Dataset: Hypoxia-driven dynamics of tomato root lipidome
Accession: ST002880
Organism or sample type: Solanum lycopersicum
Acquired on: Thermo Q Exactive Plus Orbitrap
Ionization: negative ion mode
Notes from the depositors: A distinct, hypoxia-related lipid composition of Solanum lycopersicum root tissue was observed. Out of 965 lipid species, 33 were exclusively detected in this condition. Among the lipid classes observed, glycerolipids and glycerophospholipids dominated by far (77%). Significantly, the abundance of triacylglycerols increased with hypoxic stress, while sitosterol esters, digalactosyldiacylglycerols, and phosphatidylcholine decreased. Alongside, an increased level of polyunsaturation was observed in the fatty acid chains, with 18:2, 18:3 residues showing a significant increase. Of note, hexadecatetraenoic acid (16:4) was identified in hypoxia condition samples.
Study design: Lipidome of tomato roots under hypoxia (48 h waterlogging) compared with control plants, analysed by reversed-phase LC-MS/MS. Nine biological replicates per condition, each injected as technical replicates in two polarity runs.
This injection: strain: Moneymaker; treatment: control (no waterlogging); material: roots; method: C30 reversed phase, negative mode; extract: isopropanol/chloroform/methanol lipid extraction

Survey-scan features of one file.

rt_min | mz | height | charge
14.11 | 861.5501 | 5.3e4 | -
14.11 | 610.5053 | 5.2e4 | 1
14.13 | 138.0185 | 1.7e5 | -
14.16 | 743.4870 | 7.2e4 | 1
14.19 | 717.4719 | 2.5e5 | 1
14.19 | 112.9976 | 7.2e4 | -
14.21 | 790.5613 | 3.0e5 | 1
14.21 | 138.0185 | 2.3e5 | -
14.21 | 397.3688 | 1.9e5 | 1
14.23 | 565.5100 | 2.7e5 | 1
14.23 | 529.5314 | 2.3e5 | 1
14.23 | 112.9800 | 1.4e5 | -
14.23 | 687.5217 | 7.4e4 | -
14.25 | 642.5203 | 2.2e5 | -
14.25 | 812.5457 | 2.0e5 | 1
14.25 | 600.5213 | 1.8e5 | 1
14.25 | 592.5289 | 1.3e5 | 1
14.25 | 113.0242 | 5.2e4 | -
14.28 | 727.5121 | 9.8e4 | -
14.28 | 688.5117 | 9.4e4 | -
14.30 | 987.6266 | 2.7e5 | 1
14.30 | 129.0544 | 2.0e5 | -
14.30 | 695.4661 | 1.0e5 | 1
14.30 | 437.2058 | 9.0e4 | 1
14.30 | 668.5083 | 8.1e4 | 1
14.30 | 118.9351 | 5.6e4 | -
14.32 | 112.9803 | 1.9e5 | -
14.32 | 134.8934 | 1.8e5 | -
14.32 | 112.9458 | 1.6e5 | -
14.32 | 145.9301 | 1.6e5 | -
14.32 | 786.5734 | 1.2e5 | 1
14.32 | 160.9174 | 7.8e4 | -
14.32 | 112.9895 | 7.2e4 | -
14.32 | 669.4506 | 6.5e4 | -
14.32 | 102.9305 | 6.5e4 | -
14.32 | 115.8788 | 5.1e4 | -
14.35 | 117.9350 | 5.0e5 | -
14.35 | 156.9800 | 4.4e5 | -
14.35 | 145.9225 | 4.2e5 | 1
14.35 | 113.9249 | 3.7e5 | -
14.35 | 117.9177 | 2.3e5 | -
14.35 | 101.9323 | 2.2e5 | -
14.35 | 114.9327 | 2.2e5 | -
14.35 | 189.9204 | 2.1e5 | -
14.35 | 142.9278 | 2.0e5 | -
14.35 | 226.9782 | 1.9e5 | -
14.35 | 112.9444 | 1.5e5 | -
14.35 | 258.9008 | 1.5e5 | -
14.35 | 130.9278 | 1.4e5 | -
14.35 | 342.8551 | 1.3e5 | -
14.35 | 112.9875 | 1.3e5 | -
14.35 | 114.9885 | 1.1e5 | -
14.35 | 697.4816 | 1.0e5 | 1
14.35 | 341.8573 | 9.0e4 | -
14.35 | 580.4947 | 8.8e4 | 1
14.35 | 206.9722 | 8.8e4 | -
14.35 | 180.9726 | 7.7e4 | -
14.35 | 134.9206 | 7.6e4 | -
14.35 | 160.8916 | 7.0e4 | -
14.35 | 551.1988 | 6.8e4 | 1
14.35 | 648.4826 | 6.3e4 | -
14.35 | 173.9253 | 6.2e4 | -
14.35 | 160.9345 | 5.8e4 | -
14.35 | 261.9143 | 5.6e4 | -
14.38 | 212.9104 | 4.3e5 | -
14.38 | 113.0229 | 2.3e5 | -
14.38 | 231.9314 | 2.1e5 | -
14.38 | 643.1785 | 1.2e5 | 1
14.38 | 597.1889 | 1.1e5 | 1
14.38 | 200.8583 | 8.7e4 | -
14.38 | 156.8938 | 6.1e4 | -
14.38 | 159.0389 | 5.4e4 | -
14.40 | 807.5303 | 1.7e5 | 1
14.40 | 112.9808 | 1.5e5 | -
14.40 | 796.5983 | 1.4e5 | -
14.40 | 742.5399 | 1.2e5 | 1
14.40 | 712.4834 | 8.2e4 | 1
14.40 | 666.4931 | 8.0e4 | 1
14.40 | 676.4930 | 5.9e4 | -
14.43 | 861.5500 | 6.8e4 | 1
14.47 | 598.5053 | 1.6e5 | 1
14.47 | 800.5449 | 5.0e4 | 1
14.51 | 112.9977 | 8.1e4 | -
14.53 | 714.4559 | 1.5e5 | -
14.54 | 134.8934 | 2.2e5 | -
14.54 | 854.5921 | 1.9e5 | 1
14.54 | 713.8720 | 5.1e4 | 1
14.56 | 781.5728 | 2.1e5 | 1
14.56 | 714.5927 | 8.6e4 | 1
14.56 | 715.5645 | 5.6e4 | -
14.57 | 864.4395 | 9.9e4 | 1
14.57 | 218.8774 | 7.3e4 | -
14.57 | 136.8904 | 6.9e4 | -
14.59 | 814.4338 | 2.0e5 | 1
14.59 | 715.1318 | 1.1e5 | 3
14.59 | 178.6283 | 7.1e4 | -
14.59 | 713.9054 | 6.4e4 | 1
14.61 | 313.0786 | 1.1e5 | -
14.62 | 863.4374 | 1.5e5 | -
14.62 | 714.5606 | 1.3e5 | -
14.62 | 239.0595 | 1.3e5 | -
14.62 | 862.4392 | 9.1e4 | -
14.63 | 165.0399 | 2.0e5 | -
14.63 | 223.0280 | 6.1e4 | -
14.63 | 782.4964 | 6.0e4 | -
14.69 | 112.9801 | 1.2e5 | -
14.69 | 777.5888 | 6.6e4 | -
14.70 | 113.0234 | 1.3e5 | -
14.70 | 778.5608 | 1.0e5 | 1
14.70 | 820.5887 | 5.1e4 | -
14.72 | 774.5376 | 8.4e4 | 1
14.75 | 773.5344 | 1.7e5 | -
14.75 | 965.5063 | 7.0e4 | 1
14.76 | 702.5081 | 6.6e4 | 1
14.82 | 112.9450 | 1.1e5 | -
14.84 | 861.5503 | 4.0e5 | 1
14.85 | 112.9799 | 1.4e5 | -
14.85 | 551.1989 | 1.2e5 | -
14.85 | 248.9604 | 7.9e4 | -
14.85 | 781.5473 | 6.1e4 | 1
14.89 | 854.5920 | 9.4e4 | 1
14.89 | 894.6228 | 9.0e4 | 1
14.89 | 112.9977 | 7.8e4 | -
14.91 | 811.5582 | 1.5e5 | -
14.91 | 566.4793 | 8.6e4 | 1
14.94 | 849.5501 | 3.4e5 | 1
14.94 | 987.6267 | 2.0e5 | 1
14.97 | 804.5765 | 1.2e5 | 1
14.99 | 111.0074 | 6.0e4 | -
15.02 | 708.5460 | 2.3e5 | -
15.07 | 786.5295 | 4.1e5 | 1
15.07 | 837.5737 | 2.2e5 | 1
15.07 | 127.0388 | 1.2e5 | -
15.07 | 180.9726 | 8.4e4 | -
15.07 | 682.5244 | 7.6e4 | 1
15.07 | 614.5364 | 6.5e4 | -
15.07 | 731.4877 | 6.1e4 | 1
15.10 | 342.8551 | 2.1e5 | -
15.10 | 332.8268 | 8.5e4 | -
15.10 | 812.5453 | 7.6e4 | -
15.10 | 343.8525 | 6.5e4 | -
15.12 | 821.5456 | 5.9e4 | 1
15.12 | 799.5578 | 5.5e4 | -
15.15 | 113.0228 | 2.5e5 | -
15.15 | 259.9008 | 9.1e4 | -
15.15 | 407.1688 | 8.7e4 | 1
15.15 | 115.9151 | 8.3e4 | -
15.15 | 695.4659 | 7.7e4 | 1
15.15 | 697.4818 | 6.6e4 | 1
15.15 | 340.8597 | 5.9e4 | -
15.18 | 685.4817 | 4.9e5 | 1
15.18 | 226.9781 | 2.5e5 | -
15.18 | 597.1888 | 2.3e5 | 1
15.18 | 112.9804 | 1.9e5 | -
15.18 | 341.8575 | 1.4e5 | -
15.18 | 583.1362 | 8.6e4 | 1
15.18 | 199.8504 | 8.0e4 | -
15.18 | 303.8986 | 6.7e4 | -
15.18 | 336.8558 | 6.7e4 | -
15.18 | 160.9901 | 5.8e4 | -
15.20 | 258.9008 | 4.2e5 | -
15.20 | 118.9229 | 2.9e5 | -
15.20 | 200.8583 | 2.3e5 | -
15.20 | 112.9801 | 2.1e5 | -
15.20 | 437.2058 | 1.2e5 | 1
15.20 | 115.9236 | 8.7e4 | -
15.20 | 160.9345 | 7.5e4 | -
15.20 | 261.9142 | 7.4e4 | -
15.20 | 158.9092 | 7.1e4 | -
15.20 | 115.9228 | 5.1e4 | -
15.23 | 643.1788 | 2.6e5 | 1
15.23 | 112.9453 | 1.9e5 | -
15.23 | 726.4988 | 9.2e4 | 1
15.23 | 158.9822 | 5.4e4 | -
15.23 | 212.8490 | 5.0e4 | -
15.26 | 612.5212 | 8.7e4 | 1
15.28 | 680.5088 | 7.5e4 | 1
15.30 | 812.5809 | 1.3e5 | 1
15.30 | 112.9976 | 7.6e4 | -
15.30 | 519.4057 | 6.0e4 | -
15.33 | 877.4534 | 1.2e5 | 1
15.35 | 828.4492 | 7.3e4 | 1
15.35 | 876.4555 | 6.1e4 | -
15.35 | 796.5126 | 5.0e4 | 1
15.38 | 773.5340 | 1.3e5 | 1
15.40 | 567.3823 | 3.0e5 | 1
15.40 | 778.5606 | 1.8e5 | 1
15.40 | 770.5348 | 5.7e4 | 1
15.43 | 134.8934 | 3.4e5 | -
15.43 | 702.5085 | 3.2e5 | 1
15.43 | 136.8904 | 1.1e5 | -
15.45 | 736.4920 | 1.7e5 | 1
15.45 | 766.5392 | 1.2e5 | 1
15.45 | 937.6111 | 1.0e5 | 1
15.45 | 709.5523 | 5.7e4 | -
15.48 | 761.5342 | 2.8e5 | 1
15.48 | 582.5106 | 7.9e4 | 1
15.48 | 259.9008 | 6.7e4 | -
15.51 | 146.9225 | 2.9e5 | -
15.51 | 913.5349 | 8.2e4 | 1
15.53 | 411.3846 | 4.1e5 | 1
15.53 | 832.5989 | 6.5e4 | -
15.53 | 158.9816 | 5.5e4 | -
15.56 | 523.3560 | 1.3e5 | 1
15.56 | 867.5460 | 1.1e5 | 1
15.59 | 842.5920 | 2.6e5 | 1
15.59 | 127.0388 | 1.1e5 | -
15.62 | 112.9802 | 2.0e5 | -
15.64 | 552.2024 | 6.4e4 | -
15.67 | 601.3436 | 4.6e5 | 1
15.70 | 715.3364 | 1.2e5 | 1
15.70 | 863.5662 | 9.0e4 | 1
15.70 | 788.5479 | 8.7e4 | 1
15.70 | 787.5510 | 7.3e4 | -
15.72 | 963.6267 | 4.8e5 | 1
15.72 | 825.5740 | 3.0e5 | 1
15.72 | 792.5550 | 5.7e4 | 1
15.75 | 587.4685 | 3.4e5 | 1
15.78 | 643.1788 | 1.6e5 | -
15.78 | 112.9976 | 1.1e5 | -
15.78 | 158.8921 | 6.5e4 | -
15.80 | 112.9457 | 1.9e5 | -
15.80 | 158.9094 | 6.9e4 | -
15.80 | 479.3744 | 5.2e4 | -
15.83 | 115.8786 | 8.4e4 | -
15.86 | 593.3518 | 2.4e5 | 1
15.86 | 800.5447 | 6.5e4 | 1
15.88 | 146.9266 | 9.9e4 | -
15.91 | 127.0388 | 1.3e5 | -
15.91 | 115.8795 | 7.6e4 | -
15.91 | 894.6081 | 5.6e4 | 1
15.94 | 989.6428 | 1.7e5 | 1
15.94 | 186.8873 | 6.3e4 | -
15.97 | 812.5453 | 3.9e5 | 1
15.97 | 690.5084 | 1.6e5 | 1
15.97 | 180.9726 | 1.3e5 | -
15.97 | 101.9400 | 8.8e4 | -
15.99 | 749.5342 | 3.7e5 | 1
15.99 | 145.9301 | 2.7e5 | -
15.99 | 213.9102 | 1.7e5 | -
15.99 | 131.9144 | 1.6e5 | -
15.99 | 160.9174 | 1.5e5 | -
15.99 | 134.9206 | 1.4e5 | -
15.99 | 199.8504 | 1.3e5 | -
15.99 | 115.9591 | 8.1e4 | -
15.99 | 324.7949 | 5.8e4 | -
15.99 | 116.9315 | 5.5e4 | -
15.99 | 251.8854 | 5.1e4 | -
16.02 | 226.9781 | 4.2e5 | -
16.02 | 112.9802 | 2.1e5 | -
16.02 | 158.8921 | 1.1e5 | -
16.02 | 183.8971 | 7.9e4 | -
16.02 | 192.8897 | 7.8e4 | -
16.02 | 333.8561 | 7.3e4 | -
16.02 | 159.0387 | 7.3e4 | -
16.02 | 157.9000 | 7.0e4 | -
16.02 | 144.9163 | 5.7e4 | -
16.02 | 115.9405 | 5.7e4 | -
16.02 | 330.8572 | 5.7e4 | -
16.05 | 100.9245 | 3.2e5 | 1
16.05 | 130.9278 | 2.3e5 | -
16.05 | 336.8559 | 1.2e5 | -
16.05 | 160.9345 | 1.1e5 | -
16.05 | 115.9151 | 1.1e5 | -
16.05 | 176.9125 | 1.0e5 | -
16.05 | 115.9603 | 8.6e4 | -
16.05 | 135.8936 | 6.1e4 | -
16.05 | 144.9282 | 5.3e4 | -
16.07 | 134.8934 | 4.8e5 | -
16.07 | 118.9229 | 4.7e5 | -
16.07 | 200.8583 | 4.2e5 | -
16.07 | 114.9327 | 4.0e5 | -
16.07 | 136.8904 | 1.8e5 | 1
16.07 | 259.9007 | 1.6e5 | -
16.07 | 112.9461 | 1.6e5 | -
16.07 | 128.9273 | 1.4e5 | -
16.07 | 118.9352 | 1.3e5 | -
16.07 | 210.9160 | 1.0e5 | -
16.07 | 115.9160 | 8.3e4 | -
16.07 | 878.6288 | 7.8e4 | 1
16.07 | 112.9975 | 7.5e4 | -
16.07 | 256.9064 | 7.3e4 | -
16.07 | 158.9108 | 6.7e4 | -
16.07 | 146.9380 | 6.1e4 | -
16.07 | 331.8288 | 6.0e4 | -
16.07 | 335.8564 | 6.0e4 | -
16.07 | 770.5719 | 5.1e4 | -
16.10 | 142.9279 | 4.2e5 | -
16.10 | 113.0237 | 1.7e5 | -
16.10 | 102.9305 | 1.1e5 | -
16.10 | 201.8584 | 1.0e5 | -
16.10 | 303.8986 | 9.5e4 | -
16.10 | 101.9227 | 9.1e4 | -
16.10 | 334.8549 | 8.6e4 | -
16.10 | 322.7978 | 8.4e4 | -
16.10 | 204.8820 | 6.2e4 | -
16.10 | 159.0405 | 6.2e4 | -
16.10 | 119.9230 | 6.1e4 | -
16.10 | 334.8237 | 5.8e4 | -
16.13 | 332.8267 | 1.6e5 | -
16.13 | 158.8920 | 6.9e4 | -
16.15 | 792.5767 | 4.4e5 | 1
16.15 | 113.0230 | 2.8e5 | -
16.15 | 206.8827 | 8.3e4 | -
16.18 | 754.5397 | 1.9e5 | 1
16.18 | 173.9253 | 1.1e5 | -
16.21 | 551.1989 | 2.1e5 | -
16.21 | 951.6265 | 1.2e5 | 1
16.23 | 112.9977 | 8.6e4 | -
16.23 | 775.5501 | 7.9e4 | 1
16.26 | 239.0596 | 1.7e5 | -
16.26 | 165.0400 | 1.5e5 | -
16.26 | 313.0788 | 8.5e4 | -
16.26 | 223.0280 | 6.9e4 | -
16.32 | 856.6078 | 3.5e5 | 1
16.32 | 821.4975 | 1.9e5 | 1
16.32 | 870.6235 | 1.8e5 | 1
16.32 | 584.5259 | 9.3e4 | -
16.34 | 989.6423 | 4.1e5 | 1
16.34 | 581.5265 | 1.9e5 | 1
16.34 | 649.5142 | 9.5e4 | 1
16.37 | 112.9803 | 1.8e5 | -
16.40 | 113.0231 | 3.0e5 | -
16.40 | 111.0074 | 7.2e4 | -
16.42 | 112.9802 | 1.9e5 | -
16.45 | 802.5604 | 5.5e4 | -
16.48 | 623.5049 | 2.7e5 | 1
16.48 | 112.9459 | 1.7e5 | -
16.48 | 977.6423 | 1.3e5 | 1
16.50 | 294.9504 | 5.3e4 | -
16.53 | 146.9224 | 2.9e5 | 1
16.53 | 248.9604 | 2.2e5 | -
16.53 | 340.8596 | 1.3e5 | -
16.53 | 705.5123 | 1.1e5 | -
16.53 | 384.2629 | 8.9e4 | -
16.53 | 839.5890 | 8.5e4 | -
16.53 | 183.8971 | 8.4e4 | -
16.53 | 158.9092 | 7.4e4 | -
16.53 | 158.9799 | 6.6e4 | -
16.53 | 661.5051 | 6.5e4 | -
16.53 | 280.8984 | 5.7e4 | -
16.56 | 341.8574 | 3.7e5 | -
16.56 | 100.9245 | 2.8e5 | -
16.56 | 332.8267 | 2.2e5 | -
16.56 | 261.9142 | 1.6e5 | -
16.56 | 343.8521 | 1.5e5 | -
16.56 | 331.8287 | 9.2e4 | -
16.56 | 228.9055 | 9.1e4 | -
16.56 | 334.8238 | 8.5e4 | -
16.56 | 251.8853 | 7.0e4 | -
16.56 | 314.8608 | 6.7e4 | -
16.56 | 324.7948 | 6.7e4 | -
16.56 | 115.8798 | 6.4e4 | -
16.56 | 173.8682 | 6.2e4 | -
16.56 | 333.8247 | 6.0e4 | -
16.56 | 490.7861 | 5.9e4 | -
16.56 | 410.8429 | 5.8e4 | -
16.56 | 329.9018 | 5.3e4 | -
16.58 | 779.6043 | 9.3e4 | 1
16.58 | 260.9164 | 6.8e4 | -
16.58 | 170.8324 | 5.8e4 | -
16.61 | 135.8936 | 9.2e4 | -
16.61 | 699.4978 | 6.7e4 | -
16.61 | 132.8990 | 5.2e4 | -
16.64 | 199.8505 | 1.3e5 | -
16.64 | 115.9151 | 9.2e4 | -
16.64 | 198.8638 | 7.0e4 | -
16.64 | 159.0390 | 6.9e4 | -
16.64 | 260.8992 | 6.7e4 | -
16.64 | 202.8568 | 6.4e4 | -
16.64 | 116.9678 | 5.2e4 | -
16.66 | 133.9224 | 5.0e5 | -
16.66 | 259.9007 | 2.7e5 | -
16.66 | 130.9277 | 2.5e5 | -
16.66 | 147.9201 | 2.4e5 | -
16.66 | 844.6078 | 1.8e5 | 1
16.66 | 201.8584 | 1.6e5 | -
16.66 | 256.9063 | 1.4e5 | -
16.66 | 322.7978 | 8.8e4 | -
16.66 | 214.9089 | 6.1e4 | -
16.66 | 190.9205 | 5.1e4 | -
16.69 | 226.9781 | 4.3e5 | 1
16.69 | 814.6062 | 1.1e5 | 1
16.69 | 158.9814 | 8.6e4 | -
16.69 | 475.3793 | 7.3e4 | -
16.69 | 274.8960 | 5.5e4 | -
16.69 | 307.9046 | 5.3e4 | -
16.72 | 749.5343 | 2.8e5 | 1
16.72 | 128.9273 | 1.9e5 | -
16.72 | 334.8548 | 9.5e4 | -
16.72 | 112.9976 | 8.7e4 | -
16.72 | 840.6123 | 5.7e4 | 1
16.72 | 704.5239 | 5.5e4 | -
16.72 | 119.9230 | 5.1e4 | -
16.75 | 112.9801 | 2.2e5 | -
16.75 | 112.9448 | 2.0e5 | -
16.75 | 112.9809 | 1.7e5 | -
16.75 | 144.9288 | 5.2e4 | -
16.77 | 146.9223 | 2.6e5 | -
16.80 | 127.0388 | 1.1e5 | -
